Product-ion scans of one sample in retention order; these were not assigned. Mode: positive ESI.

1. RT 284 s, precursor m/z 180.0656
peaks = [(105.0336, 100), (53.0390, 32), (95.0492, 10), (51.0233, 4), (152.0623, 3), (81.0336, 2)]

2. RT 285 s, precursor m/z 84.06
peaks = [(53.0026, 100), (56.0498, 90), (53.9978, 5), (55.0546, 3), (59.0494, 3), (67.0543, 3), (65.9893, 2)]

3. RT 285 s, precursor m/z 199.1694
peaks = [(69.0700, 100), (111.1169, 35), (55.0546, 19), (53.0026, 10), (83.0856, 4), (57.0702, 3), (71.0493, 3)]

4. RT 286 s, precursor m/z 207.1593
peaks = [(89.0597, 100), (57.0702, 55), (55.0546, 23), (101.0962, 13), (83.0856, 9), (107.0703, 8), (53.0026, 7), (133.0862, 7), (130.0864, 5), (73.0649, 2)]

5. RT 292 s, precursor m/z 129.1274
peaks = [(69.0700, 100), (55.0546, 53), (88.0757, 29), (57.0702, 24), (73.0648, 24), (68.9972, 18), (84.0809, 17), (53.0026, 17), (111.1170, 16), (83.0604, 15), (71.0857, 14), (59.0494, 10), (84.0444, 7), (70.0652, 4), (83.0491, 4), (83.0856, 4), (56.0498, 4)]

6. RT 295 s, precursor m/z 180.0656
peaks = [(105.0336, 100), (53.0390, 30), (95.0492, 8), (51.0234, 4), (81.0334, 3), (77.0385, 2)]

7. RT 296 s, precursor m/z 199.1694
peaks = [(69.0700, 100), (111.1169, 34), (55.0546, 19), (53.0026, 12), (83.0855, 4), (57.0702, 3), (71.0492, 3)]

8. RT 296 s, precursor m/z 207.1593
peaks = [(89.0597, 100), (57.0702, 51), (55.0546, 22), (101.0962, 12), (107.0704, 8), (133.0861, 7), (53.0025, 6), (83.0855, 6), (130.0863, 4)]

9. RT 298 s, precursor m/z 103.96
peaks = [(58.0655, 100), (60.0811, 61), (62.9293, 35), (68.9040, 4)]

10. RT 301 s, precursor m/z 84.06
peaks = [(53.0026, 100), (56.0498, 81), (53.9978, 5), (59.0494, 4), (67.0544, 2)]

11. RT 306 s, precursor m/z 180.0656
peaks = [(105.0336, 100), (53.0390, 29), (95.0492, 6), (51.0234, 4), (81.0334, 3), (77.0385, 3), (152.0619, 2)]

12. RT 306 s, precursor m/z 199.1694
peaks = [(69.0700, 100), (111.1169, 30), (55.0546, 19), (53.0026, 11), (83.0855, 4), (71.0493, 2), (57.0702, 2)]

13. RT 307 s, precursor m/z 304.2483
peaks = [(69.0700, 100), (111.1169, 68), (55.0546, 20), (53.0026, 9), (91.0543, 6), (83.0855, 4)]

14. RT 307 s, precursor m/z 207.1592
peaks = [(89.0597, 100), (57.0702, 62), (55.0546, 25), (101.0961, 15), (107.0704, 9), (133.0860, 8), (83.0856, 7), (53.0026, 6), (73.0648, 6), (130.0865, 4)]

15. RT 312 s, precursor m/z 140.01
peaks = [(98.9841, 100), (112.0393, 45), (116.9947, 5), (94.0286, 3), (71.0604, 2)]

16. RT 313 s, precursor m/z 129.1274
peaks = [(69.0700, 100), (55.0546, 58), (73.0648, 32), (57.0702, 25), (88.0757, 14), (111.1169, 14), (59.0494, 11), (53.0026, 11), (71.0856, 9), (68.9972, 9), (83.0605, 8), (83.0855, 6), (84.0807, 5), (84.0444, 3), (67.0544, 2)]

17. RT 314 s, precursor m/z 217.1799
peaks = [(69.0700, 100), (111.1169, 34), (55.0546, 27), (53.0026, 14), (57.0702, 10), (73.0648, 10), (89.0597, 10), (71.0856, 7), (129.1275, 4), (83.0855, 4), (59.0494, 3)]

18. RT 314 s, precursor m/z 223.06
peaks = [(149.0234, 100), (65.0388, 34), (121.0285, 27), (177.0548, 6), (93.0336, 5), (121.0397, 4), (91.0574, 4), (98.0363, 2), (55.0183, 2), (111.0441, 2)]

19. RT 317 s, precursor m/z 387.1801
peaks = [(105.0699, 100), (79.0543, 15), (91.0543, 14), (119.0492, 13), (53.0390, 12), (93.0699, 9), (103.0543, 8), (69.0336, 6), (121.0649, 6), (65.0388, 3), (95.0491, 3), (83.0491, 3), (81.0335, 2), (51.0233, 2)]

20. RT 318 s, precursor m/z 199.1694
peaks = [(69.0700, 100), (111.1169, 31), (55.0546, 20), (53.0026, 11), (83.0856, 4), (57.0702, 4), (71.0492, 3), (158.1541, 3)]

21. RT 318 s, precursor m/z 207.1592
peaks = [(89.0597, 100), (57.0702, 66), (55.0546, 30), (101.0961, 14), (133.0860, 8), (91.0542, 8), (53.0027, 7), (83.0856, 6), (130.0864, 6), (107.0704, 5), (119.0492, 5), (151.0967, 4), (59.0495, 3), (105.0699, 2), (81.0699, 2)]

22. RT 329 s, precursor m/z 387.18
peaks = [(105.0699, 100), (79.0542, 15), (91.0543, 10), (93.0699, 10), (53.0390, 9), (103.0542, 7), (69.0335, 4), (121.0648, 4), (119.0491, 4), (95.0491, 3)]

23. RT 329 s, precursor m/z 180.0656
peaks = [(105.0336, 100), (53.0390, 41), (95.0491, 7), (51.0233, 4), (81.0334, 3), (77.0385, 2), (55.0181, 2)]

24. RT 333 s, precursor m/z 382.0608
peaks = [(196.0769, 100), (382.0605, 37), (272.0748, 17), (228.0490, 7), (260.0208, 4), (59.0495, 3), (162.0890, 2)]

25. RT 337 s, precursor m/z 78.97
peaks = [(63.9980, 100), (61.0110, 28), (52.0186, 15), (62.0187, 5), (54.5605, 4), (51.3577, 4), (74.6569, 3), (77.0008, 3), (50.7387, 3), (54.4309, 3), (56.9333, 3)]

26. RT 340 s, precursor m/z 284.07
peaks = [(81.0699, 100), (140.1071, 64), (59.0369, 56), (95.0856, 55), (79.0543, 44), (123.0805, 42), (55.0546, 38), (98.0965, 31), (67.0544, 30), (93.0700, 22), (113.0420, 18), (72.0445, 17), (121.0649, 14), (53.0390, 13), (55.0182, 13), (155.0526, 13), (91.0543, 12), (189.0206, 9), (172.0791, 9), (115.0378, 8), (207.0550, 8), (98.0601, 7), (127.0577, 7), (97.1013, 7), (56.0498, 6), (86.0601, 6), (106.9786, 6), (187.0248, 6), (98.9194, 6), (95.0492, 6), (97.0107, 5), (87.0263, 5), (157.0485, 5), (69.0700, 5), (111.0264, 5), (104.9828, 4)]

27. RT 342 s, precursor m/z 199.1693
peaks = [(69.0700, 100), (111.1169, 33), (55.0546, 18), (53.0026, 10), (83.0855, 4), (57.0702, 3), (71.0492, 2)]

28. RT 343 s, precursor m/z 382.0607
peaks = [(196.0769, 100), (382.0609, 53), (272.0753, 14), (228.0494, 4)]

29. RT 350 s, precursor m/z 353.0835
peaks = [(74.0060, 100), (73.0285, 94), (76.0216, 88), (116.0166, 81), (190.0534, 74), (68.0497, 73), (162.0221, 67), (74.0237, 65), (149.0269, 48), (101.0598, 46), (55.0183, 40), (102.0551, 37), (58.9953, 35), (74.9900, 34), (120.9955, 30), (120.0115, 25), (122.0272, 24), (102.9849, 23), (92.0165, 20), (146.0272, 16), (192.0689, 15), (164.0377, 14), (118.0323, 13), (86.9900, 11), (105.0007, 9), (100.0216, 9), (150.0587, 8), (131.9937, 8), (84.0445, 6), (105.9780, 6), (91.0543, 6), (133.0319, 6), (93.0005, 5), (112.0393, 5), (144.0116, 5), (88.0393, 4)]

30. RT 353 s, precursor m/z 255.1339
peaks = [(80.0495, 100), (94.0652, 90), (108.0445, 71), (67.0544, 66), (255.1339, 63), (211.1081, 58), (83.0492, 57), (238.1075, 46), (123.0553, 40), (82.0652, 39), (110.0601, 38), (210.0764, 37), (53.0390, 32), (55.0546, 32), (65.0388, 28), (108.0808, 25), (55.0182, 24), (91.0543, 21), (56.0499, 21), (140.0707, 21), (111.0314, 20), (183.0766, 18), (168.1021, 18), (136.0757, 18), (111.0441, 17), (112.0757, 17), (122.0601, 17), (138.0551, 16), (106.0652, 16), (79.0542, 16), (96.0444, 16), (99.0263, 15), (119.0492, 15), (85.0284, 14), (68.0496, 14), (95.0855, 13)]

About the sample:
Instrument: Q Exactive
Method: MS/MS fragmentation, positive mode
Material: metabolite standard mixture 3 (sugars, organic acids, phosphates, nucleotides)
Run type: standard
Study: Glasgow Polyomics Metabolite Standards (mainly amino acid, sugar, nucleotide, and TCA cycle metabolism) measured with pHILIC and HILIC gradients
